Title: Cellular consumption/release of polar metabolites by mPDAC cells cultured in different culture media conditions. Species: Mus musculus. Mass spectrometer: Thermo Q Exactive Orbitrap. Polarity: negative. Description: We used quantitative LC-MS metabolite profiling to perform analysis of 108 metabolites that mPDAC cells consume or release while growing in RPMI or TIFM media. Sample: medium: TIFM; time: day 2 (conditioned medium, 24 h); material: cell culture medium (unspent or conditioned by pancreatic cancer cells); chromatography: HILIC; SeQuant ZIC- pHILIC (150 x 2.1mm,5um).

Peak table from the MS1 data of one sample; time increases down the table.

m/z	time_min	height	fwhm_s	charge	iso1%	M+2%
130.088	14.29	2.0e4	48	-	-	-
209.011	14.31	2.4e4	10	-	-	-
288.911	14.33	5.8e4	68	-	-	-
83.037	14.33	2.3e4	39	-	-	-
484.884	14.35	7.4e4	17	1	29	-
135.946	14.35	5.9e4	21	-	-	-
159.482	14.35	3.4e4	24	-	-	-
314.933	14.35	2.6e4	65	-	-	-
137.942	14.35	2.5e4	17	-	-	-
553.722	14.35	2.3e4	7	-	-	-
210.974	14.35	2.0e4	33	-	-	-
94.994	14.39	1.3e5	7	-	-	-
562.862	14.39	3.4e4	13	-	-	-
412.095	14.39	2.2e4	30	-	-	-
314.889	14.43	2.9e4	34	-	-	-
199.956	14.43	2.7e4	45	-	-	-
408.903	14.45	2.3e4	14	-	-	-
172.972	14.49	6.6e4	17	-	-	-
115.005	14.51	4.4e4	49	-	-	-
237.952	14.51	4.3e4	65	-	-	-
136.100	14.53	8.5e4	8	-	-	-
391.911	14.53	2.3e4	57	-	-	-
172.982	14.57	2.5e4	31	-	-	-
172.952	14.59	8.0e4	27	-	-	-
94.986	14.59	4.3e4	11	-	-	-
371.871	14.59	2.2e4	43	-	-	-
180.123	14.61	4.2e4	16	-	-	-
359.259	14.61	2.8e4	13	-	-	-
136.100	14.63	1.4e5	16	-	-	-
381.241	14.63	5.1e4	14	-	-	-
154.063	14.63	2.4e4	122	-	-	-
234.931	14.63	2.1e4	67	-	-	-
201.108	14.65	1.5e5	23	-	-	-
241.101	14.65	5.1e4	23	1	21	-
662.404	14.65	2.1e4	19	-	-	-
136.045	14.67	4.7e4	12	-	-	-
307.073	14.67	3.9e4	24	-	-	-
285.091	14.67	3.3e4	21	-	-	-
865.168	14.67	2.0e4	7	-	-	-
178.123	14.69	1.0e5	19	-	-	-
155.948	14.69	6.8e4	35	-	-	-
133.925	14.69	2.1e4	43	-	-	-
263.109	14.71	4.5e4	20	-	-	-
115.922	14.71	2.5e4	76	-	-	-
194.898	14.73	2.8e4	38	-	-	-
753.672	14.75	2.3e4	11	-	-	-
94.972	14.77	3.4e4	18	-	-	-
94.994	14.79	1.4e5	7	-	-	-
215.965	14.79	2.7e4	19	-	-	-
637.920	14.81	2.9e4	22	-	-	-
553.763	14.85	2.0e4	8	-	-	-
94.994	14.87	1.6e5	7	-	-	-
423.975	14.87	2.4e4	7	-	-	-
446.852	14.89	4.0e4	52	-	-	-
662.407	14.91	2.0e4	10	-	-	-
99.926	14.95	2.4e4	19	-	-	-
118.010	14.97	2.1e4	19	-	-	-
275.882	14.99	2.3e4	19	-	-	-
492.561	14.99	2.2e4	75	-	-	-
369.874	14.99	2.2e4	53	-	-	-
423.941	15.01	3.8e4	6	-	-	-
334.971	15.01	2.3e4	8	-	-	-
196.978	15.05	2.5e4	13	-	-	-
118.934	15.07	2.5e4	36	-	-	-
428.841	15.09	5.4e4	78	-	-	-
865.178	15.11	2.5e4	19	-	-	-
224.918	15.11	2.1e4	50	-	-	-
368.874	15.13	6.5e4	64	-	-	-
115.005	15.13	3.8e4	23	-	-	-
94.994	15.15	1.7e5	5	-	-	-
172.952	15.17	4.5e4	51	-	-	-
94.973	15.17	4.5e4	8	-	-	-
166.995	15.17	3.1e4	7	-	-	-
246.932	15.17	2.5e4	18	-	-	-
364.892	15.17	2.0e4	32	-	-	-
94.978	15.19	9.7e4	17	-	-	-
194.898	15.19	5.5e4	29	-	-	-
498.832	15.19	2.2e4	81	-	-	-
420.858	15.21	2.0e4	17	-	-	-
94.994	15.23	1.6e5	10	-	-	-
290.896	15.23	1.4e5	82	-	-	-
865.164	15.23	2.0e4	16	-	-	-
194.917	15.25	5.7e4	67	-	-	-
159.483	15.25	3.8e4	12	-	-	-
94.971	15.25	2.6e4	24	-	-	-
506.819	15.27	2.0e4	18	-	-	-
662.390	15.27	2.0e4	32	-	-	-
176.896	15.29	4.7e4	46	-	-	-
291.896	15.29	3.4e4	54	-	-	-
273.885	15.31	2.6e5	64	1	7	-
350.864	15.31	2.3e5	64	1	29	-
114.935	15.31	9.9e4	66	-	-	-
118.928	15.31	5.9e4	57	-	-	-
193.913	15.31	2.5e4	54	-	-	-
274.883	15.33	1.2e5	63	-	-	-
94.990	15.33	4.2e4	7	-	-	-
159.486	15.33	3.8e4	44	-	-	-
637.940	15.33	3.0e4	28	-	-	-
429.841	15.35	3.2e4	28	-	-	-
216.856	15.35	2.0e4	22	-	-	-
172.967	15.37	3.5e4	18	-	-	-
553.718	15.37	2.2e4	10	-	-	-
270.891	15.39	7.0e4	57	-	-	-
352.861	15.39	3.6e4	56	-	-	-
99.926	15.39	2.8e4	29	-	-	-
753.665	15.39	2.8e4	21	-	-	-
143.917	15.41	4.0e4	51	-	-	-
277.966	15.41	2.1e4	43	-	-	-
137.026	15.41	2.0e4	130	-	-	-
334.898	15.43	2.0e4	44	-	-	-
94.994	15.45	1.7e5	11	-	-	-
94.978	15.45	8.6e4	10	-	-	-
865.184	15.45	2.4e4	10	-	-	-
115.005	15.47	3.9e4	26	-	-	-
194.899	15.47	3.7e4	22	-	-	-
297.920	15.47	2.2e4	83	-	-	-
121.030	15.47	2.0e4	29	-	-	-
112.938	15.50	9.6e4	17	-	-	-
94.994	15.54	1.6e5	5	-	-	-
222.917	15.56	2.0e4	81	-	-	-
172.967	15.58	3.5e4	17	-	-	-
553.753	15.58	2.2e4	5	-	-	-
159.428	15.58	2.0e4	57	-	-	-
637.947	15.62	2.9e4	24	-	-	-
753.663	15.64	2.2e4	34	-	-	-
154.961	15.66	2.0e4	40	-	-	-
423.948	15.68	3.5e4	9	-	-	-
94.979	15.70	8.9e4	21	-	-	-
668.209	15.72	2.3e4	12	-	-	-
238.894	15.84	2.1e5	19	-	-	-
159.488	15.84	3.4e4	35	-	-	-
118.943	15.84	2.1e4	21	-	-	-
260.876	15.86	3.2e4	17	-	-	-
337.901	15.86	2.1e4	32	-	-	-
637.934	15.88	2.9e4	24	-	-	-
252.926	15.90	3.1e4	16	-	-	-
115.005	15.92	3.3e4	5	-	-	-
564.859	15.92	2.2e4	38	-	-	-
520.814	15.92	2.1e4	9	-	-	-
318.861	15.94	4.1e4	18	-	-	-
360.891	15.96	2.1e4	45	-	-	-
334.964	16.00	2.0e4	7	-	-	-
172.951	16.02	4.3e4	21	-	-	-
277.934	16.04	2.0e4	16	-	-	-
94.994	16.12	2.0e5	17	-	-	-
116.961	16.12	2.3e4	85	-	-	-
865.167	16.12	2.0e4	10	-	-	-
398.828	16.16	2.3e4	15	-	-	-
423.984	16.18	3.0e4	9	-	-	-
94.994	16.25	2.0e5	15	-	-	-
429.841	16.25	2.1e4	12	-	-	-
396.867	16.29	2.2e4	10	-	-	-
172.952	16.35	4.8e4	19	-	-	-
115.005	16.37	3.1e4	7	-	-	-
334.969	16.41	2.1e4	5	-	-	-
